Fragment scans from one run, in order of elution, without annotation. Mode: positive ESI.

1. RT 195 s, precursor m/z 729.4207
157.051	42
216.104	49
374.972	52
388.204	44
421.139	42
447.127	47
462.953	54
505.475	39
516.226	47
550.292	47
581.012	39
583.200	64
654.030	42
654.184	39
696.223	56
719.167	39
727.377	57
729.425	999

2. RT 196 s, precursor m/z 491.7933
89.059	444
133.085	888
143.104	416
144.076	764
177.110	583
188.103	472
210.116	472
254.162	486
276.115	416
291.057	389
310.100	513
320.184	444
362.012	402
390.001	416
481.307	888
483.270	999
483.789	680
484.261	569

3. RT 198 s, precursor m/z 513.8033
89.060	362
133.085	999
151.082	250
188.102	483
193.162	258
199.121	242
210.117	467
211.179	242
240.107	234
299.172	322
339.159	250
377.111	258
409.161	451
483.283	266
491.269	266
505.302	814
505.800	548
511.252	322

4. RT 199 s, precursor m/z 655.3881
134.088	42
235.160	46
243.056	43
267.152	38
269.913	42
277.098	40
318.138	35
371.180	38
391.470	48
414.011	40
433.178	43
439.092	40
462.659	37
486.842	42
527.245	45
579.096	54
652.441	38
655.382	999

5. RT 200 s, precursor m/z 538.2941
89.057	69
109.019	72
133.087	69
144.075	69
177.112	122
207.053	72
232.129	80
235.094	80
284.146	72
383.149	74
421.138	80
483.317	77
503.263	82
507.492	90
527.808	80
535.296	109
536.330	93
538.293	999

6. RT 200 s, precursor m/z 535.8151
89.060	578
98.058	397
132.100	361
133.095	674
142.991	349
177.109	770
210.119	638
217.120	373
232.121	349
237.153	397
254.145	433
404.863	349
416.725	373
416.875	337
486.213	349
527.310	999
527.812	578
535.814	518

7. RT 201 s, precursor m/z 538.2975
89.059	161
177.105	57
188.105	50
197.083	59
210.116	59
241.122	54
291.096	54
298.167	57
341.241	46
343.399	50
381.170	59
381.684	68
530.757	48
535.282	139
535.783	105
535.826	48
536.318	132
538.292	999

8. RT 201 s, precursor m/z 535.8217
87.046	532
89.062	385
133.088	733
166.088	367
177.111	641
188.103	999
232.130	495
320.114	275
383.078	275
406.104	302
516.150	348
516.353	312
525.321	330
527.343	302
527.778	348
528.617	321
533.272	367
535.828	403

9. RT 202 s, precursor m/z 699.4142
80.948	61
137.096	59
179.066	53
181.046	70
191.025	76
216.853	72
291.062	53
311.085	55
331.055	53
449.017	51
462.098	53
507.136	68
624.973	63
644.018	114
660.031	53
697.240	125
697.397	87
699.414	999

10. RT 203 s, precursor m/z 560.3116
127.068	51
133.097	117
188.103	92
254.141	92
265.164	61
321.105	56
367.207	54
428.150	54
455.175	58
488.056	71
515.265	61
535.254	59
549.314	59
549.824	143
557.292	174
557.829	133
558.334	96
560.311	999

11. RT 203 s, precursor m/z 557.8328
83.086	392
89.058	892
117.087	440
131.040	345
147.107	535
239.136	392
254.155	488
281.026	428
282.166	416
298.087	464
307.158	535
314.991	416
321.160	357
359.249	500
428.080	345
434.661	369
549.320	761
549.810	999

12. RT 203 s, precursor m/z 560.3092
133.084	145
155.071	52
173.134	61
176.143	53
193.021	50
234.089	55
333.161	56
341.010	50
380.124	53
461.488	52
509.175	53
549.315	95
549.821	66
550.285	53
557.304	87
557.820	163
558.313	153
560.311	999

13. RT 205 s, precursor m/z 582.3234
133.087	83
155.077	68
166.090	92
184.073	151
232.128	115
291.042	59
385.102	63
398.090	104
437.185	95
489.073	75
549.253	61
571.330	120
571.843	167
579.239	61
579.841	133
580.341	61
580.375	65
582.319	999

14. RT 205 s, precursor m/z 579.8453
89.061	500
133.085	999
205.120	442
228.906	428
235.097	414
259.990	528
261.137	428
263.100	514
268.915	471
372.218	500
445.005	442
470.410	428
478.675	528
487.390	485
537.285	542
559.037	528
571.838	742
572.333	457

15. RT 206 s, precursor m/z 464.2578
131.069	124
166.091	107
177.113	369
188.100	176
191.032	96
252.064	103
276.161	103
284.953	93
288.345	117
305.180	100
362.168	100
400.440	96
414.212	96
430.184	107
441.104	96
449.213	117
461.247	141
464.263	999

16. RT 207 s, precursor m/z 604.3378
89.058	113
102.064	85
133.090	111
177.106	115
210.116	87
238.918	65
265.081	65
321.084	91
350.184	65
527.320	74
550.430	61
569.543	67
571.315	70
571.831	72
593.350	82
601.349	91
601.856	122
604.344	999

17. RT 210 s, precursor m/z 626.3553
133.084	45
177.106	77
204.989	49
221.132	35
245.940	49
291.940	48
292.013	36
311.968	45
349.184	39
394.976	90
440.187	39
478.003	47
541.004	114
622.029	72
623.029	999
623.872	49
624.030	301
626.354	163

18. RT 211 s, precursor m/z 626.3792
133.086	78
177.113	124
199.126	95
243.942	73
246.921	66
279.182	38
309.946	45
331.953	43
394.973	52
414.986	60
458.980	55
476.989	38
540.014	43
541.014	89
615.863	76
622.021	73
623.031	999
624.032	281

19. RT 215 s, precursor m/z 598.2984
166.091	71
184.073	999
185.076	101
243.150	79
271.044	90
285.955	79
313.099	68
452.173	79
476.134	90
501.270	79
519.470	93
539.032	136
542.528	82
594.621	79
595.364	434
596.325	142
596.375	229
598.307	300

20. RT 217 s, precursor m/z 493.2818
133.083	81
163.076	149
166.093	92
220.240	92
244.984	98
245.068	92
260.955	81
279.062	89
279.179	78
286.157	107
333.206	78
398.702	78
419.761	137
431.261	92
444.538	104
490.772	83
491.279	194
493.279	999

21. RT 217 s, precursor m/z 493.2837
89.059	364
122.066	113
133.088	219
151.085	100
155.103	122
177.112	100
188.101	110
197.057	100
199.124	110
206.917	164
224.125	171
386.112	103
416.732	113
424.748	132
448.276	100
491.059	103
491.218	100
493.277	999

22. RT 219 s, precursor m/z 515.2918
89.060	111
133.088	136
143.076	73
159.111	96
166.088	78
195.111	91
214.909	91
215.125	138
215.144	88
217.121	70
336.019	73
375.071	73
454.005	78
512.285	143
512.792	108
513.264	108
513.681	75
515.292	999

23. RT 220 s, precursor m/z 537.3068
136.068	106
151.089	112
155.092	85
166.083	106
173.097	109
225.152	89
269.979	109
305.184	106
311.007	106
350.213	99
386.152	112
387.188	85
429.077	106
458.672	95
527.817	95
535.294	208
535.327	205
537.304	999

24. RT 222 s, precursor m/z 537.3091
89.059	126
133.077	99
133.092	166
177.115	170
199.120	111
221.137	191
255.090	108
287.198	99
305.678	99
351.211	108
371.987	108
385.222	139
410.096	105
510.731	99
534.293	142
535.286	188
535.335	392
537.304	999

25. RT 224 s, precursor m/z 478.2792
89.058	631
129.089	491
133.084	999
151.109	473
166.090	666
197.124	473
213.127	614
214.003	456
246.133	543
249.109	648
250.150	561
264.981	491
314.951	701
327.177	508
342.229	578
400.910	491
437.004	508
475.779	561

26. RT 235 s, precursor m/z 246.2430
105.071	75
123.078	60
124.108	55
166.015	53
169.070	96
185.086	63
186.093	81
194.021	91
197.117	55
226.097	73
226.185	81
227.182	138
228.226	60
231.133	58
234.105	58
235.115	98
238.094	50
246.244	999

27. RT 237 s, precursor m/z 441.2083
88.997	75
159.032	75
178.079	71
209.104	91
253.057	69
259.057	73
270.947	69
278.140	84
287.011	97
345.204	84
361.051	88
365.046	73
394.209	77
417.006	69
423.263	73
438.297	88
439.232	104
441.214	999

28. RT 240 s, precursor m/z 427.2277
89.061	130
121.098	72
124.085	88
133.087	122
153.089	69
209.108	80
215.119	88
220.027	98
222.097	85
249.178	128
291.163	80
316.142	82
327.049	74
349.150	72
354.070	90
386.155	80
425.204	77
427.228	999

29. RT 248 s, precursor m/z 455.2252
86.098	80
131.089	83
190.123	109
203.138	144
227.059	86
254.933	115
267.119	118
301.063	80
320.168	90
329.669	80
347.039	96
350.985	102
404.481	83
419.166	86
436.223	109
441.722	112
452.288	109
455.226	999

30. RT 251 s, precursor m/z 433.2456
83.084	114
85.070	102
97.100	134
106.067	137
125.095	320
171.101	87
176.122	93
189.070	105
189.113	381
200.131	178
227.129	999
245.140	804
295.099	84
323.195	105
397.226	556
415.232	667
416.234	326
417.235	125
